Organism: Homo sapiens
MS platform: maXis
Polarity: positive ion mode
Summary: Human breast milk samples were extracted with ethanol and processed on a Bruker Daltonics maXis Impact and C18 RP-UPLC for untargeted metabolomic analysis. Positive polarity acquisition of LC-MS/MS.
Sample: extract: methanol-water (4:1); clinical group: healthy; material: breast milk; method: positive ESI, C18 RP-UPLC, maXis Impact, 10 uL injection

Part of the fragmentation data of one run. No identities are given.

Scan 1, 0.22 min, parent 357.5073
mz,intensity
127.0396,30
163.0268,28
169.0158,27
187.0265,40
245.0513,33
246.0536,49
247.0482,100
263.0592,32
264.0618,30
265.0609,66

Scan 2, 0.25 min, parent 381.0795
mz,intensity
126.0584,4
203.0549,3
275.0190,3
381.0801,100

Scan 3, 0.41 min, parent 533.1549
mz,intensity
182.0335,23
191.0382,40
200.0439,24
263.0600,28
272.0649,53
279.0385,13
281.0716,23
321.0502,18
353.0910,38
362.0963,100

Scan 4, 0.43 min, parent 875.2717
mz,intensity
362.0964,100
363.0995,8
533.1536,12
533.6552,6

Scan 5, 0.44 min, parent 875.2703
mz,intensity
353.0903,5
362.0964,100
363.0989,8
533.1512,13
533.6533,4

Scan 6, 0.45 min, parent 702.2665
mz,intensity
145.0489,13
163.0593,41
272.0636,7
281.0692,6
325.1131,15
343.1246,5
353.0916,13
362.0960,100
363.0972,6
365.1054,11

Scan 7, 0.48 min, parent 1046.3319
mz,intensity
362.0962,100
363.1014,9
365.1054,14
533.1530,43
533.6564,15
534.1539,9

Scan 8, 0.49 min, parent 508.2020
mz,intensity
120.0812,100
121.0839,5
131.0486,4
149.0581,6
166.0855,58
167.0877,5
365.1046,12

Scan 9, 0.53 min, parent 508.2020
mz,intensity
120.0814,100
121.0825,12
127.0349,4
131.0460,4
145.0499,7
166.0851,82
167.0907,5
191.0361,9
264.0627,9
365.1030,17

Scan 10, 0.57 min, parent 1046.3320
mz,intensity
163.0602,5
325.1122,6
343.1237,5
362.0958,100
363.0989,9
365.1051,21
533.1547,42
533.6581,20
534.1578,8

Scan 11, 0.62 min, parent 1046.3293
mz,intensity
362.0968,100
363.1003,8
365.1033,21
533.1508,42
533.6564,20
534.1556,8

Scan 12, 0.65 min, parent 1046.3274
mz,intensity
325.1120,4
362.0956,100
363.0978,12
365.1062,18
533.1522,30
533.6573,12
534.1590,9

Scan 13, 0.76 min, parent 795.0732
mz,intensity
173.0790,9
175.0648,9
241.0040,8
319.0024,7
321.0406,8
365.1158,14
389.0558,7
465.9491,7
644.0110,100
645.0079,15

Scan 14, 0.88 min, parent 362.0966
mz,intensity
97.0266,47
119.0201,47
131.0174,49
149.0256,47
182.0302,61
191.0378,93
200.0476,88
219.0157,100
272.0659,54
305.0911,54

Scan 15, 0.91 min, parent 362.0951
mz,intensity
129.0244,67
146.0213,54
153.0042,65
185.0402,100
191.0271,51
243.0148,70
265.9500,60
305.0785,59
321.0649,54
347.0892,53

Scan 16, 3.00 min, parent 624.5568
mz,intensity
477.9891,4
540.0039,11
622.0291,100
623.0323,17

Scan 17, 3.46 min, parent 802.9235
mz,intensity
183.1485,10
198.1227,11
226.1176,48
230.1101,13
327.1653,13
328.1483,8
345.1770,100
346.1825,12
581.2811,6
709.3336,7

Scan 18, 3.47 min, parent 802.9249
mz,intensity
183.1483,11
198.1221,15
226.1178,77
230.1131,14
231.0981,13
328.1533,14
345.1747,100
346.1812,21
377.2204,10
436.2528,19

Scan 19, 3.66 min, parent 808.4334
mz,intensity
136.0772,55
252.1090,100
280.1663,69
282.1822,56
427.7068,69
448.2322,55
476.7377,87
578.2662,77
691.3544,78
729.4044,85

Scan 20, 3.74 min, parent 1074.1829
mz,intensity
183.1490,25
186.0760,8
211.1440,18
244.0975,8
286.1743,100
287.1786,21
896.4219,8
939.7662,11
940.0928,14
940.4378,7

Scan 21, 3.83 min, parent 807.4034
mz,intensity
159.1088,14
183.1467,29
183.1758,8
187.1078,21
189.1223,13
211.1442,39
286.1772,100
303.1349,9
668.7698,9
681.4973,9

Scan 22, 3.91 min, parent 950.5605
mz,intensity
233.1276,83
261.1209,73
279.1341,30
354.1819,39
376.1841,100
475.2532,30
713.4381,30
762.4686,37
762.9588,37
950.5560,67

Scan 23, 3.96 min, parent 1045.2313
mz,intensity
197.1273,54
243.1094,100
372.1512,99
426.2310,58
485.2357,58
572.3298,56
598.3152,69
784.9481,58
785.4529,62
862.4755,56

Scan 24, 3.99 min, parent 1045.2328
mz,intensity
197.1291,53
243.1098,100
280.1667,58
372.1507,96
426.2344,61
485.2360,62
572.3320,50
598.3160,47
784.9412,46
862.4763,59

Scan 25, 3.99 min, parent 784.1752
mz,intensity
136.0751,45
183.1493,51
205.1175,41
226.0842,36
243.1081,100
252.1095,39
280.1661,61
365.2083,44
372.1519,78
729.4045,46

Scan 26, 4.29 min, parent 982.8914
mz,intensity
226.1197,17
244.1292,100
245.1280,12
323.1700,11
453.2382,8
504.2447,45
505.2470,19
552.3090,10
782.4443,8
946.0514,10

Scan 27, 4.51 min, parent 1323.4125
mz,intensity
197.1297,30
296.1970,14
325.1892,23
396.2214,16
424.2554,24
495.2921,15
608.3759,18
622.3884,15
721.4681,13
1323.4147,100

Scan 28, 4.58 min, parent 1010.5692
mz,intensity
169.1341,44
197.1279,98
205.1161,54
280.1647,57
325.1858,100
396.2266,44
509.3087,44
572.3302,45
622.3936,57
862.4781,54

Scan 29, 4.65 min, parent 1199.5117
mz,intensity
226.1176,43
298.1708,39
323.1707,54
354.1740,69
426.2305,44
572.3314,37
784.9515,66
862.4749,47
1143.6538,100
1144.6531,53

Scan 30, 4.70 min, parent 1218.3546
mz,intensity
185.1268,83
226.1202,54
354.1755,50
426.2346,51
572.3358,47
572.8311,48
784.9417,61
862.4719,48
1143.6547,100
1144.6570,62

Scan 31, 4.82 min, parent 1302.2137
mz,intensity
183.1490,63
226.1180,100
327.1657,58
440.2467,45
511.2863,64
624.3713,65
625.3740,53
1051.5957,73
1052.6056,60
1144.6614,58

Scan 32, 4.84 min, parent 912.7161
mz,intensity
101.0711,17
183.1479,27
197.1285,22
211.1420,19
226.1196,100
323.1697,37
354.1755,25
464.2318,17
598.3057,18
624.3724,28

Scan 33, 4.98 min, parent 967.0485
mz,intensity
169.1342,25
183.1512,42
204.0863,31
211.1435,63
226.1186,100
227.1039,23
268.1650,24
323.1708,39
354.1764,28
473.2368,26

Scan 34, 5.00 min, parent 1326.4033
mz,intensity
183.1483,39
211.1467,27
226.1203,100
261.1241,28
268.1634,41
323.1719,37
327.1646,34
367.2339,47
410.2310,32
436.2570,39

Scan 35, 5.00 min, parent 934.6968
mz,intensity
110.0726,20
136.0755,17
183.1491,43
197.1266,18
211.1441,31
217.1352,19
226.1181,100
227.1168,23
323.1695,27
698.3451,19

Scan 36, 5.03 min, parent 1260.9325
mz,intensity
183.1471,42
198.1245,32
211.1447,72
226.1174,100
227.1203,28
268.1654,37
323.1741,34
340.1588,41
436.2560,43
473.2427,40

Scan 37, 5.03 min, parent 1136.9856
mz,intensity
183.1479,67
198.1243,27
211.1470,47
226.1206,100
268.1625,30
342.1788,18
367.2303,33
410.2419,32
436.2540,20
453.2433,19

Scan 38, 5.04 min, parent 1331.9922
mz,intensity
169.1326,20
183.1462,27
198.1230,20
211.1427,47
226.1176,100
323.1747,19
340.1617,18
345.1772,82
436.2568,38
780.4256,19

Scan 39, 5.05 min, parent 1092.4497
mz,intensity
169.1333,22
183.1479,52
198.1230,21
211.1436,50
217.1293,24
226.1177,100
227.1075,17
323.1743,19
436.2564,25
716.3583,16

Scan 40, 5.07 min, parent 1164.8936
mz,intensity
115.0867,17
183.1494,48
211.1449,27
226.1187,100
226.1541,20
323.1689,29
345.1753,37
436.2547,30
511.2878,21
598.3025,26

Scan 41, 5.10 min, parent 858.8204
mz,intensity
110.0691,19
169.1327,28
183.1480,56
211.1427,62
217.1329,20
226.1174,100
323.1721,26
354.1776,25
453.2480,19
507.2205,27

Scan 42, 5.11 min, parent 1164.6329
mz,intensity
183.1465,42
203.1191,28
211.1454,34
226.1198,100
323.1691,26
354.1765,24
436.2545,35
470.2411,23
511.2897,27
598.2943,24

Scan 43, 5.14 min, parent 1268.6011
mz,intensity
155.1183,45
169.1311,40
183.1501,43
198.1256,41
203.1189,65
211.1426,34
226.1183,100
226.1525,43
327.1650,35
453.2453,34

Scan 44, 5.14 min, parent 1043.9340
mz,intensity
183.1500,44
198.1247,25
211.1429,41
217.1335,21
226.1176,100
268.1609,22
323.1681,27
354.1785,20
436.2504,19
862.4755,22

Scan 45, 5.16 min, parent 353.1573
mz,intensity
192.9224,4
196.0299,5
207.0334,4
237.0964,9
244.8939,4
262.0698,5
266.9688,4
267.1196,10
337.2044,5
353.1562,100

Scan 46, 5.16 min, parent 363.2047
mz,intensity
157.9725,4
201.0775,20
219.0871,29
227.9462,5
237.1008,100
237.1647,6
255.1080,16
327.1781,5
344.2769,5
363.2001,5

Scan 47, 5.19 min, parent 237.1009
mz,intensity
107.0477,6
119.0246,9
165.0535,6
185.0405,7
201.0816,23
202.0859,7
212.9729,7
216.0591,6
219.0890,20
237.0995,100

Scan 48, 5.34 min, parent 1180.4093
mz,intensity
183.1494,43
211.1436,42
226.1192,100
226.1552,20
323.1739,23
354.1760,24
410.2435,26
436.2579,43
453.2445,20
566.3278,24

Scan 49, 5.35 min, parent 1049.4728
mz,intensity
183.1486,65
197.1272,26
211.1425,54
226.1191,100
323.1687,25
354.1732,26
436.2548,29
453.2461,27
511.2863,26
624.3766,27

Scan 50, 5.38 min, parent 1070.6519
mz,intensity
183.1467,53
211.1440,62
226.1182,100
227.1757,32
340.1655,36
410.2425,26
436.2505,30
453.2410,32
480.3233,26
862.4730,29

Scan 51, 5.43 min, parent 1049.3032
mz,intensity
183.1487,30
198.1221,28
211.1421,38
226.1181,100
323.1693,20
339.2069,27
354.1745,23
436.2524,29
566.3266,16
624.3637,22

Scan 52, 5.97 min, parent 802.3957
mz,intensity
122.0615,13
152.0706,13
206.0984,17
220.0317,15
294.0787,10
337.2725,100
338.2737,16
538.2859,19
556.3032,52
557.3080,37

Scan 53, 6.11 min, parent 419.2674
mz,intensity
211.0993,16
229.1109,21
247.1211,61
248.1245,9
265.1315,100
266.1350,13
283.1424,10

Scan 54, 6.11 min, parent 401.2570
mz,intensity
211.1013,15
229.1109,16
247.1216,62
248.1251,5
249.1528,5
265.1319,100
266.1332,7
283.1422,7

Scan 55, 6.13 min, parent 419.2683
mz,intensity
211.0998,19
229.1102,17
247.1213,57
248.1228,5
265.1312,100
266.1353,9
283.1433,10
419.2634,4

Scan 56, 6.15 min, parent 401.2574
mz,intensity
211.0983,9
213.1348,4
229.1124,19
247.1204,45
248.1260,6
249.1531,5
265.1330,100
266.1343,13
283.1414,15

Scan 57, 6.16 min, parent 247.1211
mz,intensity
98.9844,17
124.0518,14
128.9889,21
161.9949,13
169.0282,13
193.0744,15
229.1125,56
230.0841,15
230.1149,14
247.1214,100

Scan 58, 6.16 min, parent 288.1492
mz,intensity
111.0831,8
127.0381,10
211.1008,27
229.1096,44
247.1211,95
248.1168,10
265.1324,100
266.1492,8
283.0931,8
283.1402,12

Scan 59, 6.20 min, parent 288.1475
mz,intensity
159.1091,12
167.0755,10
211.1023,24
229.1078,43
230.1150,15
247.1213,79
248.1258,17
265.1322,100
266.1298,10
283.1490,10

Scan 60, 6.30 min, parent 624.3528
mz,intensity
337.2744,5
477.9917,5
540.0058,14
558.0137,5
622.0285,100
